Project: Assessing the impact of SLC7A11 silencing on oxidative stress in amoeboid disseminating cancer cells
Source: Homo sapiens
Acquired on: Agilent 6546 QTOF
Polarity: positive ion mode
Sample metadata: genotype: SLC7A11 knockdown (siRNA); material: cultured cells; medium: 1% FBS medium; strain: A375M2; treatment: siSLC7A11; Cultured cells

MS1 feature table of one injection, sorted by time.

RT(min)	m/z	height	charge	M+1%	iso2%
6.83	114.054	4.2e3	-	-	-
6.83	313.136	3.9e3	-	-	-
6.84	283.211	1.6e4	1	22	-
6.84	266.110	1.4e4	-	-	-
6.84	229.154	8.5e3	-	-	-
6.84	183.073	8.2e3	-	-	-
6.84	197.089	8.1e3	-	-	-
6.84	305.097	8.1e3	-	-	-
6.84	226.044	7.8e3	-	-	-
6.84	148.060	7.3e3	-	-	-
6.84	261.093	7.3e3	-	-	-
6.84	108.080	6.9e3	-	-	-
6.84	195.074	6.4e3	-	-	-
6.84	519.006	5.9e3	-	-	-
6.84	340.269	5.2e3	-	-	-
6.84	213.084	5.1e3	-	-	-
6.84	199.068	5.1e3	-	-	-
6.84	229.117	4.9e3	-	-	-
6.84	241.115	4.9e3	-	-	-
6.84	299.120	4.9e3	-	-	-
6.84	315.151	4.6e3	-	-	-
6.84	135.067	4.3e3	-	-	-
6.84	258.093	4.2e3	-	-	-
6.84	247.128	4.1e3	-	-	-
6.84	122.080	4.0e3	-	-	-
6.84	296.120	3.9e3	-	-	-
6.84	231.082	3.8e3	-	-	-
6.84	285.103	3.8e3	-	-	-
6.86	137.059	1.9e4	-	-	-
6.86	103.054	1.9e4	-	-	-
6.86	109.064	1.7e4	-	-	-
6.86	395.990	1.2e4	-	-	-
6.86	102.091	1.0e4	-	-	-
6.86	204.062	1.0e4	-	-	-
6.86	300.165	8.9e3	-	-	-
6.86	343.232	8.7e3	-	-	-
6.86	117.057	7.8e3	-	-	-
6.86	163.060	6.3e3	-	-	-
6.86	201.122	5.8e3	-	-	-
6.86	239.100	5.6e3	-	-	-
6.86	417.970	5.0e3	-	-	-
6.86	188.091	4.8e3	-	-	-
6.86	259.074	4.6e3	-	-	-
6.86	269.121	4.4e3	-	-	-
6.86	571.953	4.2e3	-	-	-
6.86	363.153	3.9e3	-	-	-
6.88	535.985	1.7e4	1	16	-
6.88	134.099	1.5e4	-	-	-
6.88	322.075	1.3e4	-	-	-
6.88	116.088	1.3e4	-	-	-
6.88	360.023	1.1e4	-	-	-
6.88	503.148	9.0e3	-	-	-
6.88	237.084	8.2e3	-	-	-
6.88	366.039	8.1e3	-	-	-
6.88	102.054	7.2e3	-	-	-
6.88	258.059	6.8e3	-	-	-
6.88	557.966	6.6e3	-	-	-
6.88	194.117	6.0e3	-	-	-
6.88	332.942	5.8e3	-	-	-
6.88	194.044	5.7e3	-	-	-
6.88	304.065	5.4e3	-	-	-
6.88	276.070	5.1e3	-	-	-
6.88	711.949	4.9e3	-	-	-
6.88	212.054	4.9e3	-	-	-
6.88	542.000	4.8e3	-	-	-
6.88	573.933	4.8e3	-	-	-
6.88	520.010	4.5e3	-	-	-
6.88	118.086	4.4e3	-	-	-
6.89	242.099	7.5e3	-	-	-
6.89	121.039	7.2e3	-	-	-
6.89	371.228	4.8e3	-	-	-
6.91	214.927	1.3e4	-	-	-
6.91	134.026	9.9e3	-	-	-
6.91	110.975	4.2e3	-	-	-
6.93	254.112	1.1e4	-	-	-
6.93	276.094	1.0e4	-	-	-
6.93	705.958	6.7e3	-	-	-
6.93	249.083	6.1e3	-	-	-
6.93	167.079	5.6e3	-	-	-
6.93	470.054	5.5e3	-	-	-
6.94	143.081	1.7e4	-	-	-
6.94	310.076	1.5e4	1	19	-
6.94	277.078	1.4e4	1	22	-
6.94	508.010	1.4e4	1	15	-
6.94	370.102	1.2e4	1	21	-
6.94	128.070	1.1e4	-	-	-
6.94	119.035	1.0e4	-	-	-
6.94	661.995	1.0e4	1	28	-
6.94	683.975	8.3e3	-	-	-
6.94	523.980	8.1e3	-	-	-
6.94	492.047	6.3e3	-	-	-
6.94	699.942	5.5e3	-	-	-
6.94	182.044	4.7e3	-	-	-
6.94	581.184	4.1e3	-	-	-
6.96	396.893	8.0e3	-	-	-
6.96	529.996	5.8e3	-	-	-
6.96	115.075	5.5e3	-	-	-
6.98	396.898	7.7e3	-	-	-
6.98	705.948	4.9e3	-	-	-
6.98	185.091	4.0e3	-	-	-
